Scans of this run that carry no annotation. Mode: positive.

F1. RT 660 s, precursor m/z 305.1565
80.9473,9
89.0606,7
91.0589,11
107.9644,14
113.0587,11
181.1325,6
184.8940,7
195.8790,5
198.0648,7
212.2374,16
214.1374,5
220.9062,7
222.8625,5
226.8505,4
245.0973,13
246.9007,6
249.1670,8
298.9245,7
303.1000,15
303.1371,9
305.1573,100

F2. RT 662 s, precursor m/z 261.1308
80.9475,4
90.9774,3
122.0617,3
138.0906,2
178.8813,3
193.9356,2
217.1432,2
219.0606,3
221.8632,2
233.9071,3
234.1025,3
236.8785,2
245.0647,3
259.0815,3
261.1321,100

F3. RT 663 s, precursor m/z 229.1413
108.0373,6
119.9755,4
158.9643,4
163.9678,4
184.8925,8
186.9805,4
188.9854,6
189.1161,7
204.9803,6
229.1402,100

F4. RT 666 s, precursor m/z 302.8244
107.9647,38
138.9071,34
138.9583,18
162.9074,57
163.9152,49
168.0326,40
184.8904,100
217.1030,31
232.0646,29
261.8530,47
280.8743,34
284.0240,18
301.1340,34

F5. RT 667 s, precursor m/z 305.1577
80.9513,10
138.8808,8
162.9051,5
172.0881,9
189.0496,5
221.0733,4
222.8635,6
242.8519,8
244.8359,5
257.1113,8
262.8932,11
295.1302,8
303.0610,7
303.1436,12
305.1548,100

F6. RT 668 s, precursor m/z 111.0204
88.0050,39
97.0097,100
98.0088,16
100.0165,7
106.0158,48
107.0121,11
109.0208,20

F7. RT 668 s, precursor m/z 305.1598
80.9475,17
89.0598,14
97.1025,12
163.9098,8
206.0923,13
212.2392,54
213.2050,9
213.2432,11
226.8931,12
242.8830,8
258.0089,5
303.1446,9
303.1714,12
305.1585,100

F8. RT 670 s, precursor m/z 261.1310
80.9460,3
87.0434,5
147.0819,2
174.0634,6
202.8986,5
220.8513,4
233.8936,3
237.9986,6
244.1224,3
261.1317,100

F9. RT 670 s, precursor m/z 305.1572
80.9464,11
113.0636,11
121.0634,5
171.0131,6
181.9213,7
185.8811,10
212.2400,31
213.2397,11
218.9020,9
235.0067,7
238.0031,12
238.9062,7
258.8839,8
262.8240,14
303.1432,8
303.2047,13
305.1594,100

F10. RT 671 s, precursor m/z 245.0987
112.0504,7
124.0880,23
163.9122,13
184.8899,11
189.0066,9
202.1322,5
230.8960,6
245.0961,100

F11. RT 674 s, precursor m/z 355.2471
77.0012,15
80.9465,8
113.0844,12
184.8860,7
196.1085,9
205.0687,19
216.9286,11
227.0726,16
241.0083,8
297.1271,8
305.9901,10
308.8173,13
341.2171,9
353.2374,9
355.2477,100

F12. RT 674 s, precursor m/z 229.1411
80.9490,21
108.0412,8
119.9769,13
144.9893,7
163.9612,9
175.1358,13
189.0954,6
189.1142,16
191.1448,9
204.9671,9
213.0879,8
229.1401,100

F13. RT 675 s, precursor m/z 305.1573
90.9757,12
92.0570,11
111.0780,9
121.1014,13
132.9950,15
158.0788,8
164.9171,8
186.0776,11
208.8761,8
210.8838,11
213.2390,8
218.9009,13
222.2010,11
226.8861,8
289.1049,10
291.6845,12
292.7429,5
293.1801,6
298.8564,15
303.0990,8
303.1364,7
303.1730,12
303.2352,9
305.1573,100

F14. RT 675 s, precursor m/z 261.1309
80.9473,3
90.9749,3
148.0814,3
182.0672,7
184.0436,6
214.0481,3
219.1301,2
227.0363,4
238.8859,2
239.8828,6
259.1217,3
259.1456,4
261.1304,100

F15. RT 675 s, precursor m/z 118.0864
98.9612,8
118.0858,100

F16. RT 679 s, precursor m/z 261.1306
151.0400,3
163.1495,2
179.1069,4
184.8840,4
204.0900,4
212.9003,3
227.0598,3
232.8582,4
242.0657,3
259.1230,4
261.1318,100

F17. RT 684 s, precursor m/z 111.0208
88.0043,39
93.0345,7
96.9296,8
97.0106,100
100.0154,17
101.0512,8
102.9549,5
106.0151,48
109.0192,24
111.0219,8

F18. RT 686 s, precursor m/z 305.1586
80.9482,11
138.9130,16
162.9110,11
169.0257,12
175.0273,8
191.0327,11
208.8766,9
212.2380,12
219.0229,13
226.8898,8
236.9125,5
251.9093,9
252.9148,15
270.8730,18
282.0058,9
285.8146,11
287.9056,6
303.1046,26
303.1362,22
303.1864,12
303.2339,8
305.1615,100

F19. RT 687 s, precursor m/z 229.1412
108.0419,6
133.0754,7
142.9915,7
150.0941,7
161.0964,6
163.9414,4
165.9594,7
181.9745,7
182.8643,9
182.8898,5
188.1214,12
188.9084,4
189.1134,17
200.9695,6
211.1246,13
229.1412,100

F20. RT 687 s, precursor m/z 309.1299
80.9479,10
82.9462,15
121.0094,5
139.0291,8
140.9028,9
167.0307,8
171.1160,7
172.0658,9
176.9256,5
185.9310,5
191.0588,7
196.9778,4
215.0565,7
230.0820,5
262.8804,5
268.1161,3
268.1411,5
274.1088,11
292.1075,11
305.6832,5
306.9000,4
307.0551,5
307.0844,3
307.1265,7
307.1629,25
309.1281,100

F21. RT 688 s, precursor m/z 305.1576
80.9480,4
91.0515,5
101.0721,5
102.0659,6
138.9082,8
163.1482,4
165.8173,9
175.0739,5
212.1942,3
220.0982,3
226.0635,6
235.8119,3
243.8582,3
246.9630,6
260.8788,3
261.1870,8
288.2640,3
303.1418,10
305.1559,100

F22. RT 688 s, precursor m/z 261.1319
80.9478,2
116.9716,3
147.0833,2
162.9095,2
199.0648,3
216.0984,3
259.1162,5
261.1324,100

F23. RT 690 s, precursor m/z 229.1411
102.9539,6
130.0859,10
163.9700,4
171.0762,8
187.1052,6
189.1150,10
190.0983,6
211.1260,5
229.1430,100

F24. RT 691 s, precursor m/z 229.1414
108.0450,5
119.9753,5
120.9724,4
142.9900,5
145.0651,4
147.9537,2
149.0683,4
157.1237,3
160.1100,4
163.9651,3
172.0845,4
176.0465,5
184.8875,5
186.1103,3
186.1613,4
186.9771,4
190.9022,3
212.1152,4
227.1313,4
229.1422,100

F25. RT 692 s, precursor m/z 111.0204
84.0461,13
88.0028,45
97.0112,100
97.9495,11
100.0121,36
106.0133,57
109.0197,28

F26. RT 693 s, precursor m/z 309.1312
81.0321,12
82.9436,7
87.0331,17
90.9751,13
95.9554,8
136.9475,9
137.1301,6
140.9022,12
151.0074,8
168.0284,9
183.1737,11
184.8879,17
191.1057,13
195.0766,7
214.0677,6
250.0724,10
252.1929,10
263.1989,4
264.1961,13
274.0954,8
293.1603,8
293.6837,11
307.1456,7
307.2415,14
309.1278,100

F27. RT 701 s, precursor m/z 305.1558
82.9406,4
90.9778,10
91.0552,7
107.9668,10
113.0623,13
137.0008,10
138.9057,17
180.9224,8
184.8907,6
212.2388,31
226.8929,7
235.8941,8
249.1427,6
257.1431,9
289.1922,6
303.1382,24
305.1592,100

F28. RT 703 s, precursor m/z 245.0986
124.0875,22
133.0350,6
135.9879,8
144.9821,10
163.9038,12
165.1166,11
180.9122,6
192.1829,9
197.9908,15
222.9814,7
227.0614,10
230.8902,7
238.8841,6
245.0981,100

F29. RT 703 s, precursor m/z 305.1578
80.9474,6
91.0562,7
123.0644,4
162.0462,8
212.2412,16
222.1080,9
239.1143,6
241.1534,7
244.1253,6
254.9373,12
258.0110,8
264.0753,10
280.9172,6
283.8585,4
288.0566,6
299.8833,7
303.1355,21
305.1596,100

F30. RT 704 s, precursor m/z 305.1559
80.9467,8
180.2068,3
186.8858,5
201.9422,6
212.2349,4
217.1345,4
233.8958,4
262.8326,7
264.8587,5
289.1151,4
303.1407,14
303.1812,5
305.1571,100

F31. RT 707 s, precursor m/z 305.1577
91.0556,17
114.0681,10
121.0281,12
138.8996,6
171.0122,11
183.0707,9
197.8921,6
199.0843,7
204.0862,10
212.2388,20
245.1094,11
260.8904,10
263.1486,6
279.9106,5
282.9711,11
305.1549,100

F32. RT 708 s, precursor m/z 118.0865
101.0030,9
118.0862,100

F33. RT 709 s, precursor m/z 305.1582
80.9466,24
82.9447,5
91.0553,12
138.9073,5
151.0136,9
163.9126,4
184.8887,4
193.8833,6
212.2424,4
263.8978,8
280.8489,4
283.1211,6
303.1142,6
303.1480,18
303.2267,4
305.1569,100

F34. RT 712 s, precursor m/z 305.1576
91.0506,21
101.0693,7
113.0577,7
138.9060,5
162.9036,8
184.8894,5
190.9007,8
195.8117,7
212.2221,5
212.2403,5
215.9706,3
244.0833,12
254.9002,5
264.1250,7
271.6958,12
303.1273,9
303.3026,6
305.1555,100

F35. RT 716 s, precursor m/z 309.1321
80.9491,16
82.9455,7
125.0202,7
126.0535,9
140.9038,7
142.8968,8
179.1607,10
181.9419,5
235.9681,10
238.1159,7
240.8842,5
242.8943,9
251.1156,5
253.1470,9
253.8544,7
264.9102,8
274.0941,8
288.1106,9
288.8855,8
290.1595,9
309.1313,100

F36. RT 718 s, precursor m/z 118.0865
116.9690,24
117.0583,11
118.0871,100

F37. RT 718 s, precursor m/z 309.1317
80.9461,14
82.9443,13
126.0516,9
133.0994,4
152.0528,10
175.0296,6
181.1046,8
184.8883,9
208.0592,6
221.8165,10
230.0446,9
245.1080,8
268.3043,6
271.1377,4
291.1957,7
307.0458,7
307.1356,11
309.1306,100

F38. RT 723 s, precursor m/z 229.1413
108.0422,7
119.9568,6
124.9707,4
148.0856,8
149.0865,4
154.0602,5
163.9675,5
181.9717,4
184.8894,4
186.9840,4
188.1293,4
188.9765,4
189.0655,4
189.1112,8
190.0844,6
229.1418,100

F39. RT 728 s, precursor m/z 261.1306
90.9732,4
176.0797,4
189.0926,5
194.0135,4
206.1174,5
210.8853,4
220.1035,2
220.1318,4
228.8933,4
244.0505,4
261.1323,100

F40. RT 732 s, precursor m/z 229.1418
90.9767,2
108.0432,6
117.0601,2
119.9753,9
129.9718,2
130.0807,4
136.9838,2
142.9895,4
147.9493,3
163.9609,3
181.9765,2
184.8780,2
188.9135,3
189.1079,4
204.9711,2
206.9881,3
229.1416,100

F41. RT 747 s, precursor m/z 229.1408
108.0448,12
119.9754,4
121.9682,2
129.9736,4
133.0606,4
147.9532,4
148.0897,4
166.9800,3
176.0915,4
181.9721,4
184.8856,4
184.9044,6
188.0883,3
201.1111,3
229.1414,100

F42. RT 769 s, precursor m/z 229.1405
108.0424,7
119.9747,10
120.9745,3
149.0757,4
163.9646,2
167.0648,7
168.9518,2
172.0884,4
175.1145,4
181.9114,5
181.9790,2
183.9757,5
186.9793,5
188.9553,3
189.1160,3
190.1161,3
204.9810,5
210.1190,3
226.8519,4
229.1412,100

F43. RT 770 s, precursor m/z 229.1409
119.9584,4
119.9763,3
142.9886,4
147.0914,2
148.0511,2
149.0668,4
161.0224,4
162.9929,4
163.9654,4
181.9727,3
186.9793,4
188.0818,4
189.9838,3
192.1762,5
212.1128,3
213.1094,3
229.1413,100

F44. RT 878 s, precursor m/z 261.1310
90.9763,7
164.1022,6
177.1034,4
181.0021,4
190.9945,5
217.0872,6
218.1414,6
219.1447,6
221.8691,4
259.1093,7
261.1303,100

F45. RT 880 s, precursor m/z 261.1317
132.0699,8
139.0755,4
146.1002,10
186.1080,8
189.0907,8
219.1588,7
220.1371,7
228.1154,5
261.1319,100

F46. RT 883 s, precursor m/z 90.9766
88.0043,100
89.0035,14
90.9752,25

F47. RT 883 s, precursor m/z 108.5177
80.9387,16
87.0036,8
88.9976,16
89.0157,22
96.0057,17
97.0085,64
97.9461,22
98.0135,100
98.9486,8
100.0130,18
106.9660,18

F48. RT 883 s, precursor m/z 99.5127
79.0001,2
87.0051,5
88.0044,27
88.9794,3
89.0001,4
89.9481,2
90.9279,3
92.9468,3
93.9590,2
96.0083,4
97.0098,100
98.0076,15

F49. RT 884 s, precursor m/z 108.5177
88.0040,12
92.9481,7
95.0118,14
96.0107,12
97.0105,18
98.0128,100
100.0124,10
106.0147,22

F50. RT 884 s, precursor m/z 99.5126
74.9382,6
78.9969,5
88.0041,39
89.0031,7
89.0907,3
96.0090,7
97.0093,100
98.0082,13

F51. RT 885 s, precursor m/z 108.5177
86.0042,8
87.0059,8
88.0045,13
88.0226,5
96.0113,13
97.0063,19
97.9502,11
98.0143,100
98.1168,8
98.9511,5
100.0147,6
102.9420,5
106.0110,6

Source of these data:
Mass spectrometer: maXis
Run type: blank
Data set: CalTech murine model autism study 1st set
